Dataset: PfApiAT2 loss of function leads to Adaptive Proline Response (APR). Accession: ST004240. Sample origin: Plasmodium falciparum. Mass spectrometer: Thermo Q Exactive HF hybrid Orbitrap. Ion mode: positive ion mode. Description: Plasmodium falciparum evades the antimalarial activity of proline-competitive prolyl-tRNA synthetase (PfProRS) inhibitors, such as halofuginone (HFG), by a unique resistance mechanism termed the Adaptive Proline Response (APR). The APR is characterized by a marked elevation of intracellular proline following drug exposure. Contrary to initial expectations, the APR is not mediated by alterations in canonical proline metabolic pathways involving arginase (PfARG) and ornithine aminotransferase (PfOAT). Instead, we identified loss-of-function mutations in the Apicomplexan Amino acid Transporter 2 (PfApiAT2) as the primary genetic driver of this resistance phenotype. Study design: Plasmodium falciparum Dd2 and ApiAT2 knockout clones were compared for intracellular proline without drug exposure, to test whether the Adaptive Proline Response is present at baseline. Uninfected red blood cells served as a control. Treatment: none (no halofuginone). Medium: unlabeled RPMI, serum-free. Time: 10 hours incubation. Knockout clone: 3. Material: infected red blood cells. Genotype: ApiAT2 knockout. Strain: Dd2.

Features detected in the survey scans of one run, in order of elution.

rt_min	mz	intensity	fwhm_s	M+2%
9.33	130.097	6.9e5	5	-
9.33	159.149	5.1e5	5	-
9.33	276.101	4.8e5	6	-
9.33	219.082	3.1e5	5	-
9.33	258.181	3.0e5	3	-
9.33	214.099	2.8e5	11	-
9.34	213.075	5.2e5	7	-
9.34	175.112	7.5e5	3	-
9.35	124.087	9.7e5	6	-
9.35	186.214	4.5e5	4	-
9.36	102.128	2.5e6	3	-
9.37	123.056	2.1e6	2	-
9.37	200.128	9.5e5	4	-
9.37	144.095	3.7e5	4	-
9.37	332.561	6.9e5	6	-
9.37	243.183	4.1e5	4	-
9.37	132.102	2.0e6	4	-
9.37	214.100	3.3e5	7	-
9.38	102.128	2.5e6	2	-
9.38	133.097	1.2e6	1	-
9.39	75.100	1.3e6	1	-
9.39	118.065	7.5e5	13	-
9.39	182.058	5.0e5	5	-
9.39	145.099	3.1e5	4	-
9.40	123.056	2.8e6	4	-
9.40	664.115	2.1e6	8	7
9.40	104.107	2.1e6	3	-
9.40	166.084	1.5e6	5	-
9.40	75.100	1.3e6	2	-
9.40	203.150	1.2e6	4	-
9.40	100.112	3.1e5	7	-
9.40	133.097	3.2e6	1	-
9.40	115.087	1.1e6	1	-
9.41	102.128	2.5e6	5	-
9.41	72.081	8.0e5	2	-
9.41	70.065	6.2e5	3	-
9.41	251.096	3.1e5	5	-
9.41	187.219	2.8e5	6	-
9.41	309.178	6.4e5	3	-
9.41	186.213	5.6e5	9	-
9.41	214.079	3.5e5	19	-
9.43	86.096	4.0e5	2	-
9.43	70.065	1.0e6	1	-
9.44	104.107	2.1e6	2	-
9.44	155.079	5.8e5	4	-
9.45	115.087	2.6e6	3	1
9.45	158.154	3.0e5	140	-
9.45	186.214	4.9e5	8	-
9.46	89.107	2.5e6	2	-
9.47	158.117	3.3e5	5	-
9.48	125.986	2.1e6	15	-
9.48	124.087	9.3e5	10	-
9.49	86.096	2.3e6	2	-
9.50	118.086	3.9e6	2	-
9.50	102.128	2.5e6	7	-
9.50	186.213	4.8e5	6	-
9.51	86.096	2.9e6	2	-
9.51	103.123	1.4e6	4	-
9.51	227.113	2.4e6	5	-
9.51	249.095	3.9e5	4	-
9.51	171.185	2.8e5	11	-
9.52	417.197	9.9e5	7	-
9.52	129.139	5.8e5	38	-
9.52	123.055	1.9e6	1	-
9.52	163.144	3.0e5	5	-
9.53	178.058	1.7e6	10	-
9.53	110.071	1.6e6	12	-
9.53	186.213	5.1e5	7	-
9.54	189.134	2.9e6	4	-
9.54	194.032	4.2e5	9	-
9.54	104.107	1.9e6	1	-
9.55	129.102	7.8e5	2	-
9.55	116.071	3.1e6	4	-
9.55	73.084	2.1e6	4	-
9.55	84.081	1.3e6	4	-
9.55	255.145	7.8e5	4	-
9.55	141.958	7.5e5	54	-
9.55	233.160	3.5e5	10	-
9.55	231.065	3.0e5	4	-
9.55	148.110	2.8e5	4	-
9.55	169.094	1.8e6	4	-
9.55	145.133	1.6e6	3	-
9.55	350.218	3.3e5	4	-
9.56	148.116	1.9e6	2	-
9.56	191.076	4.4e5	4	-
9.56	140.068	2.8e5	9	-
9.58	309.165	3.4e6	6	-
9.58	246.181	2.5e6	4	-
9.58	104.107	1.7e6	4	-
9.58	347.121	5.3e5	5	-
9.58	226.116	3.4e5	3	-
9.58	331.147	1.4e6	6	-
9.58	124.087	7.8e5	3	-
9.58	268.163	3.4e5	3	-
9.61	235.080	2.4e6	5	-
9.61	186.214	5.0e5	6	-
9.61	406.169	3.9e5	8	-
9.61	319.072	2.9e5	12	-
9.61	124.087	8.0e5	1	-
9.62	251.054	6.3e5	5	-
9.62	102.128	2.4e6	2	-
9.62	144.102	1.7e6	3	-
9.63	118.065	7.3e5	14	-
9.63	118.086	3.1e6	6	-
9.64	124.087	7.6e5	3	-
9.65	100.112	3.4e5	18	-
9.66	248.160	3.1e5	4	-
9.67	102.128	2.6e6	5	-
9.67	164.110	4.9e5	5	-
9.67	203.139	5.1e5	4	-
9.68	116.071	1.5e6	6	-
9.68	124.087	8.9e5	3	-
9.68	214.081	3.1e5	22	-
9.69	110.071	3.9e5	3	-
9.70	461.271	3.1e5	4	-
9.70	104.107	1.7e6	2	-
9.70	298.150	4.2e5	3	-
9.70	360.223	3.5e5	4	-
9.70	141.066	3.2e5	5	-
9.71	83.060	3.8e5	41	-
9.71	102.128	2.4e6	1	-
9.71	214.079	3.4e5	29	-
9.74	272.106	4.5e5	5	-
9.75	186.213	5.5e5	11	-
9.75	234.144	4.2e5	7	-
9.75	124.087	8.1e5	3	-
9.76	102.128	2.5e6	4	-
9.76	227.114	4.7e5	4	-
9.76	176.128	3.3e5	4	-
9.76	187.218	3.0e5	2	-
9.77	89.107	8.7e5	5	-
9.78	75.100	1.2e6	2	-
9.79	75.100	1.3e6	3	-
9.79	186.213	5.1e5	7	-
9.80	104.107	1.2e6	5	-
9.80	118.065	7.5e5	4	-
9.81	102.128	2.3e6	2	-
9.81	144.047	1.1e6	2	-
9.81	124.087	7.6e5	2	-
9.84	102.128	2.4e6	1	-
9.84	75.100	1.4e6	4	-
9.84	84.960	5.9e5	17	-
9.84	142.026	4.0e5	28	-
9.85	72.081	2.1e6	2	-
9.85	102.128	2.4e6	1	-
9.85	124.087	8.5e5	5	-
9.85	145.051	2.7e5	1	-
9.87	161.128	4.4e5	4	-
9.87	186.215	4.8e5	11	-
9.88	408.130	5.1e5	13	-
9.88	123.056	8.5e5	15	-
9.88	266.109	7.3e5	4	-
9.88	72.081	1.4e6	3	-
9.89	186.232	4.3e5	2	-
9.89	204.134	1.0e6	4	-
9.90	157.133	4.1e5	5	-
9.90	156.149	4.1e5	5	-
9.90	251.629	5.8e5	5	-
9.91	262.139	1.1e6	8	-
9.92	219.134	6.3e5	4	-
9.93	102.128	2.4e6	2	-
9.93	116.071	1.1e6	11	-
9.93	189.173	4.1e5	6	-
9.93	114.092	3.5e5	67	-
9.93	376.255	2.7e5	6	-
9.94	198.185	2.2e6	512	-
9.94	125.986	1.8e6	38	-
9.95	118.065	7.9e5	13	-
9.96	262.645	9.4e5	4	-
9.96	124.087	7.8e5	3	-
9.97	239.139	8.3e5	5	-
9.98	72.081	1.5e6	2	-
9.98	102.128	2.4e6	3	-
9.99	337.678	5.0e5	5	-
10.00	124.087	7.6e5	4	-
10.00	275.207	7.3e5	4	-
10.00	212.121	5.6e5	5	-
10.01	102.128	2.4e6	2	-
10.01	171.149	1.1e6	8	-
10.02	362.758	6.4e5	4	-
10.03	200.176	9.4e5	6	-
10.04	116.071	9.5e5	3	-
10.04	102.128	2.4e6	2	-
10.04	72.081	1.4e6	3	-
10.04	75.100	1.3e6	3	-
10.06	186.213	5.6e5	20	-
10.08	223.634	7.8e5	5	-
10.08	100.112	3.2e5	4	-
10.09	102.128	2.5e6	3	-
10.09	118.086	2.4e6	16	-
10.09	116.071	1.1e6	5	-
10.09	124.087	8.6e5	6	-
10.09	186.213	7.1e5	5	-
10.09	118.065	6.7e5	5	-
10.10	72.081	1.4e6	4	-
10.10	100.112	2.8e5	1	-
10.12	244.111	6.5e5	4	-
10.15	102.128	2.2e6	1	-
10.15	186.213	5.5e5	6	-
10.16	214.079	3.7e5	6	-
10.17	163.133	1.7e6	195	-
10.17	75.100	1.3e6	7	-
10.17	84.960	5.4e5	64	-
10.19	116.071	8.8e5	3	-
10.19	186.213	5.8e5	7	-
10.19	144.982	5.4e5	30	-
10.19	118.065	7.5e5	6	-
10.19	124.087	6.9e5	4	-
10.19	324.212	4.9e5	13	-
10.21	215.618	2.0e6	5	-
10.21	430.229	7.0e5	4	-
10.23	72.081	9.8e5	2	-
10.23	309.228	7.7e5	5	-
10.23	362.758	4.1e5	5	-
10.24	253.129	6.4e5	4	-
10.25	118.065	6.9e5	3	-
10.26	122.587	6.7e5	2	-
10.26	124.087	6.5e5	4	-
10.27	102.128	2.4e6	6	-
10.27	75.100	1.3e6	2	-
10.28	266.147	5.1e5	3	-
10.28	122.587	1.0e6	3	-
10.28	104.107	6.9e5	1	-
10.28	70.065	2.8e5	3	-
10.29	72.081	9.6e5	3	-
10.31	240.631	2.9e5	4	-
10.33	141.958	7.6e5	10	-
10.33	256.850	4.1e5	4	-
10.33	118.065	7.4e5	46	-
10.33	355.154	2.8e6	6	-
10.33	384.771	1.3e6	3	-
10.33	186.214	5.3e5	11	-
10.34	72.081	9.3e5	3	-
10.34	214.081	3.2e5	11	-
10.34	214.079	3.4e5	20	-
10.35	356.158	4.4e5	7	-
10.36	104.107	7.8e5	1	-
10.36	162.112	8.2e5	5	-
10.37	186.214	6.7e5	7	-
10.37	102.128	2.4e6	4	-
10.37	188.115	9.3e5	4	-
10.38	399.144	3.3e6	6	4
10.38	118.086	2.2e6	5	-
10.38	125.986	1.3e6	6	-
10.38	72.081	9.3e5	1	-
10.38	156.149	7.8e5	6	-
10.38	186.214	5.5e5	4	-
10.38	375.223	3.2e5	4	-
10.38	320.078	2.8e5	6	-
10.38	141.958	6.5e5	13	-
10.39	75.100	1.2e6	3	-
10.39	250.093	3.0e5	6	-
10.39	124.087	6.5e5	6	-
10.41	129.139	8.1e5	25	-
10.41	75.100	1.3e6	2	-
10.41	72.081	8.0e5	3	-
10.44	118.086	2.0e6	10	-
10.44	124.087	6.3e5	2	-
10.45	129.139	6.5e5	2	-
10.45	186.230	6.0e5	157	-
10.45	175.144	1.6e6	5	-
10.45	75.100	1.3e6	1	-
10.45	72.081	8.3e5	3	-
10.47	186.213	5.7e5	21	-
10.48	252.144	3.2e5	5	-
10.48	351.205	7.4e5	4	-
10.49	220.105	9.8e5	5	-
10.50	199.127	1.1e6	5	-
10.50	236.079	9.6e5	5	-
10.50	257.172	4.0e5	5	-
10.52	102.128	2.4e6	7	-
10.52	154.134	1.3e6	5	-
10.52	125.986	1.3e6	7	-
10.52	113.107	8.7e5	2	-
10.52	129.139	8.1e5	4	-
10.53	278.207	2.9e5	7	-
10.53	124.087	6.6e5	5	-
10.53	83.060	3.3e5	17	-
10.54	113.107	1.7e6	2	-
10.54	75.100	1.3e6	1	-
10.57	129.139	2.7e6	2	-
10.57	113.107	1.9e6	4	-
10.57	384.771	1.5e6	5	-
10.57	257.185	3.1e5	2	-
10.57	72.081	1.2e6	6	-
10.58	256.850	3.7e5	4	-
10.59	104.107	1.7e6	5	-
10.59	247.212	1.1e6	6	-
10.61	72.081	2.4e6	2	-
10.61	112.112	1.6e6	3	-
10.61	102.128	2.2e6	9	-
10.61	280.091	1.4e6	5	-
10.61	284.171	5.0e5	5	-
10.62	118.086	1.4e6	2	-
10.62	116.071	6.9e5	23	-
10.63	146.159	1.6e6	2	-
10.64	104.107	1.4e6	2	-
10.64	146.156	6.0e5	4	-
10.64	233.197	3.4e5	5	-
10.65	146.159	2.6e6	2	-
10.66	146.154	4.0e5	3	-
10.66	148.165	3.9e5	6	-
10.67	203.223	2.1e6	6	-
10.67	75.092	1.7e6	4	-
10.67	148.171	9.1e5	11	-
10.67	248.090	3.5e5	4	-
10.67	168.147	2.2e6	7	-
10.67	84.081	6.5e5	7	-
10.67	214.100	3.3e5	3	-
10.69	130.142	2.9e6	10	-
10.69	230.117	6.3e5	6	-
10.70	185.116	3.5e5	6	-
10.70	214.100	3.4e5	3	-
10.71	146.176	3.9e5	7	-
10.72	146.170	1.6e6	9	-
10.73	214.079	3.8e5	15	-
10.74	347.228	3.9e5	5	-
10.74	73.084	3.3e5	6	-
10.74	146.145	2.8e5	4	-
10.74	70.065	2.7e5	2	-
10.75	160.181	1.1e6	8	-
10.75	146.160	2.0e6	6	-
10.77	203.186	4.8e5	6	-
10.77	102.128	2.1e6	2	-
10.77	187.218	2.8e5	15	-
10.78	84.081	3.3e5	12	-
10.79	102.128	2.0e6	1	-
10.79	619.686	3.5e5	4	-
10.80	619.018	5.9e5	4	-
10.81	102.128	2.1e6	1	-
10.82	289.158	1.2e6	5	-
10.82	214.099	3.3e5	16	-
10.82	214.079	3.3e5	5	-
10.83	70.065	2.8e5	3	-
10.83	102.128	2.1e6	3	-
10.83	186.213	6.6e5	11	-
10.83	148.171	5.0e5	5	-
10.83	202.191	2.8e5	5	-
10.83	118.086	1.4e6	14	-
10.84	384.771	4.4e5	5	-
10.84	186.215	5.3e5	7	-
10.87	70.065	2.8e5	2	-
10.88	236.168	1.0e6	4	-
10.89	186.213	5.3e5	3	-
10.90	214.081	3.0e5	7	-
10.92	186.213	5.4e5	10	-
10.94	212.104	3.6e5	5	-
10.94	75.100	1.1e6	2	-
10.95	214.100	3.6e5	13	-
10.96	118.086	1.3e6	3	-
10.98	72.081	3.1e6	4	-
10.98	293.189	1.6e6	5	-
10.98	187.218	2.7e5	3	-
10.99	102.128	2.2e6	8	-
10.99	146.160	8.5e5	4	-
10.99	146.159	8.4e5	8	-
10.99	186.214	4.8e5	7	-
10.99	239.106	4.1e5	1	-
10.99	163.133	1.6e6	52	-
11.00	124.087	5.5e5	12	-
11.00	148.171	3.0e5	8	-
11.00	123.595	1.3e6	4	-
11.01	198.089	4.0e5	5	-
11.01	72.081	2.4e6	2	-
11.04	118.086	1.4e6	2	-
11.04	186.228	4.5e5	5	-
11.05	187.218	2.7e5	3	-
11.06	112.112	1.9e6	7	-
11.07	72.081	2.5e6	5	-
11.09	184.063	1.1e6	5	-
11.09	146.160	7.2e5	6	-
11.09	186.214	5.2e5	3	-
11.09	186.213	5.5e5	12	-
11.09	214.079	3.9e5	68	-
11.10	239.106	4.1e5	1	-
11.10	205.155	3.6e5	5	-
11.10	118.086	1.2e6	15	-
11.10	186.230	4.0e5	2	-
11.11	104.107	1.3e6	3	-
11.11	184.059	4.3e5	6	-
11.12	118.065	7.7e5	34	-
11.12	214.081	3.3e5	14	-
11.12	86.096	3.1e5	2	-
11.12	215.088	3.3e5	205	-
11.13	184.065	2.3e6	4	-
11.13	214.100	3.2e5	2	-
11.13	125.000	7.7e5	11	-
11.13	86.096	3.7e5	2	-
11.14	146.160	3.5e5	3	-
11.14	184.359	3.1e5	17	-
11.14	329.230	1.2e6	13	-
11.14	390.124	4.7e5	10	-
11.14	386.112	3.3e5	3	-
11.15	184.082	2.5e6	17	-
11.15	212.052	4.3e5	7	-
11.15	183.791	3.3e5	14	-
11.16	186.077	2.9e6	15	-
11.16	369.143	4.0e5	10	-
11.16	86.096	3.5e5	2	-
11.16	216.096	3.1e5	6	-
